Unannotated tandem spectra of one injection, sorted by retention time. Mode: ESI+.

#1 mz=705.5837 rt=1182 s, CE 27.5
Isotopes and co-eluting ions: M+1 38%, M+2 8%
# Abundant (above 20% of base peak)
705.584
# Less abundant (5-20%)
97.009
# Low abundance (below 5%)
90.977, 97.005, 107.986, 158.964, 201.772, 359.697, 420.907, 598.413, 699.171

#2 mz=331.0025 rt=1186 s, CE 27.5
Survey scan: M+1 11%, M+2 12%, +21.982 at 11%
# Abundant (above 20% of base peak)
98.985, 159.042
# Less abundant (5-20%)
174.993, 176.990

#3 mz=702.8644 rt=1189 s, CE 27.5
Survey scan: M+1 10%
# Abundant (above 20% of base peak)
226.952
# Less abundant (5-20%)
90.977, 97.008, 158.964, 362.927
# Low abundance (below 5%)
89.060, 133.086

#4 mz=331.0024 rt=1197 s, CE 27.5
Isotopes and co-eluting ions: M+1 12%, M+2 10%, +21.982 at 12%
# Abundant (above 20% of base peak)
98.985, 159.042
# Less abundant (5-20%)
174.993, 176.990
# Low abundance (below 5%)
97.008

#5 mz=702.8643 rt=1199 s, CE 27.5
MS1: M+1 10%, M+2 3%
# Abundant (above 20% of base peak)
158.964, 226.952
# Less abundant (5-20%)
90.977, 362.927
# Low abundance (below 5%)
89.060, 97.009, 133.086

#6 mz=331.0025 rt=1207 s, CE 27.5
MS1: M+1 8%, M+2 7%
# Abundant (above 20% of base peak)
98.985, 159.042
# Less abundant (5-20%)
174.993, 176.990

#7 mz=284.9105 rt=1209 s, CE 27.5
# Abundant (above 20% of base peak)
62.983, 63.000, 80.949, 90.977, 98.985, 125.000, 160.977, 222.969
# Less abundant (5-20%)
81.011, 159.042, 185.058, 186.993, 221.034
# Low abundance (below 5%)
130.969, 216.923, 283.027

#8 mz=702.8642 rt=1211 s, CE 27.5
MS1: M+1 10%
# Abundant (above 20% of base peak)
158.964, 226.952
# Less abundant (5-20%)
89.060, 90.977
# Low abundance (below 5%)
133.086, 362.927

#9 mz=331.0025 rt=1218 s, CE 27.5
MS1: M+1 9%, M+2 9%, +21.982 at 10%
# Abundant (above 20% of base peak)
98.985, 159.042
# Less abundant (5-20%)
174.993, 176.989

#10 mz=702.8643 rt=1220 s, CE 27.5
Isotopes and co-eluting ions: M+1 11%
# Abundant (above 20% of base peak)
226.952
# Less abundant (5-20%)
89.060, 90.977, 133.086, 158.964
# Low abundance (below 5%)
362.927

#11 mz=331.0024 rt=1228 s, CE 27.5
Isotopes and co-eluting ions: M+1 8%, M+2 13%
# Abundant (above 20% of base peak)
98.985, 159.042
# Less abundant (5-20%)
174.993, 176.990

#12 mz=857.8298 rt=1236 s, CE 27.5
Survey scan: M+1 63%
# Abundant (above 20% of base peak)
90.977, 97.008, 158.964, 226.951, 228.795
# Less abundant (5-20%)
71.009, 76.899, 77.027, 267.333, 286.741, 332.872, 359.160, 409.991, 516.128, 626.825, 655.548, 776.263, 848.003

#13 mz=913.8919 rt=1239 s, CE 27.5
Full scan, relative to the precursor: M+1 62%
# Abundant (above 20% of base peak)
102.128

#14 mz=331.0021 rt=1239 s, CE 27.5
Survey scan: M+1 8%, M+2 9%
# Abundant (above 20% of base peak)
98.985, 159.042
# Less abundant (5-20%)
97.006, 174.992, 176.990

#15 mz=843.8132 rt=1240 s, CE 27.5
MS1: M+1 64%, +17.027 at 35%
# Abundant (above 20% of base peak)
71.086, 81.071, 97.008, 135.010, 267.862, 301.355, 306.864, 385.753, 407.009, 514.154, 584.563, 668.109

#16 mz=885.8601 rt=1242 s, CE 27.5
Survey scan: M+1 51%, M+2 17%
# Abundant (above 20% of base peak)
74.097

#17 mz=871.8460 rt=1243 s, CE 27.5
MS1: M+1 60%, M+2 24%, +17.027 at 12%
# Abundant (above 20% of base peak)
94.090, 97.008, 113.922, 136.851, 168.169, 211.015, 261.095, 387.297, 508.062, 758.151
# Less abundant (5-20%)
210.846

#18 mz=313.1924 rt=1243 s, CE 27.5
# Abundant (above 20% of base peak)
91.055, 149.024
# Less abundant (5-20%)
159.021, 209.081, 215.084
# Low abundance (below 5%)
191.070

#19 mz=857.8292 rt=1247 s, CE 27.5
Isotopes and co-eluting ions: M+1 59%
# Abundant (above 20% of base peak)
65.941, 65.943, 97.006, 97.009, 226.952
# Less abundant (5-20%)
108.111, 123.930, 131.997, 147.860, 156.872, 198.198, 309.354, 319.882, 333.703, 515.458, 517.056, 643.540, 808.353

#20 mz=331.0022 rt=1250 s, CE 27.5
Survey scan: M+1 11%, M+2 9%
# Abundant (above 20% of base peak)
98.985, 159.042
# Less abundant (5-20%)
174.993, 176.990
# Low abundance (below 5%)
97.006

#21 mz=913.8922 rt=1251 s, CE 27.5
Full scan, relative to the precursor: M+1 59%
# Abundant (above 20% of base peak)
102.128
# Less abundant (5-20%)
226.952
# Low abundance (below 5%)
97.008, 216.923

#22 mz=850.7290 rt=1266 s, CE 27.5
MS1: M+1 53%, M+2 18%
# Abundant (above 20% of base peak)
67.055, 71.086, 81.071, 83.086, 90.977, 90.999, 97.008, 123.117, 158.965, 178.071, 226.952, 316.062, 354.035, 376.404, 476.495, 494.754, 553.507, 577.512

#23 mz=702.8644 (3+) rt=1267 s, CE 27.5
# Abundant (above 20% of base peak)
226.952, 362.927
# Less abundant (5-20%)
158.964, 294.940, 430.914

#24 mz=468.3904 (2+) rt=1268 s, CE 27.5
# Abundant (above 20% of base peak)
89.060, 128.954, 133.086, 177.113, 216.923, 283.176
# Less abundant (5-20%)
66.405, 66.408, 80.949, 90.977, 97.008, 107.071, 149.118, 158.965, 195.123, 239.149, 264.929
# Low abundance (below 5%)
151.097

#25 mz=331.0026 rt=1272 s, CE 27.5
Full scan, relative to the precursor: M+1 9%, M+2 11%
# Abundant (above 20% of base peak)
98.985, 159.042
# Less abundant (5-20%)
174.992, 176.990

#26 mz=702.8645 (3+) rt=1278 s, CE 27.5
# Abundant (above 20% of base peak)
226.952, 362.927
# Less abundant (5-20%)
158.964, 294.940, 430.916

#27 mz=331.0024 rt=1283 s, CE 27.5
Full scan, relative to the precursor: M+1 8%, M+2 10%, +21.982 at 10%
# Abundant (above 20% of base peak)
98.985, 159.042
# Less abundant (5-20%)
174.993, 176.990

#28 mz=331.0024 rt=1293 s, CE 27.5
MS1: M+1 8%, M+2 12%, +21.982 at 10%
# Abundant (above 20% of base peak)
98.985, 159.042
# Less abundant (5-20%)
174.992, 176.990

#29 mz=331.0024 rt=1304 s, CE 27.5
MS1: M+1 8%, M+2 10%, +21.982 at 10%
# Abundant (above 20% of base peak)
98.985, 159.042
# Less abundant (5-20%)
174.992, 176.990

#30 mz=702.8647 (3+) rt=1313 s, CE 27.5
# Abundant (above 20% of base peak)
226.952, 362.927
# Less abundant (5-20%)
158.964, 294.939, 430.915

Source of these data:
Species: Homo sapiens
Acquired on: Thermo Q Exactive Orbitrap
Study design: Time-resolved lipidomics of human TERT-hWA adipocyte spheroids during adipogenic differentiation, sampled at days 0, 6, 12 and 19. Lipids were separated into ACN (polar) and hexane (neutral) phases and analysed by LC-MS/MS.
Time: day 0
Strain: TERT-hWA
Extract: hexane phase
Method: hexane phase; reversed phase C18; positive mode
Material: Adipocyte spheroids
Treatment: adipogenic differentiation cocktail
Project: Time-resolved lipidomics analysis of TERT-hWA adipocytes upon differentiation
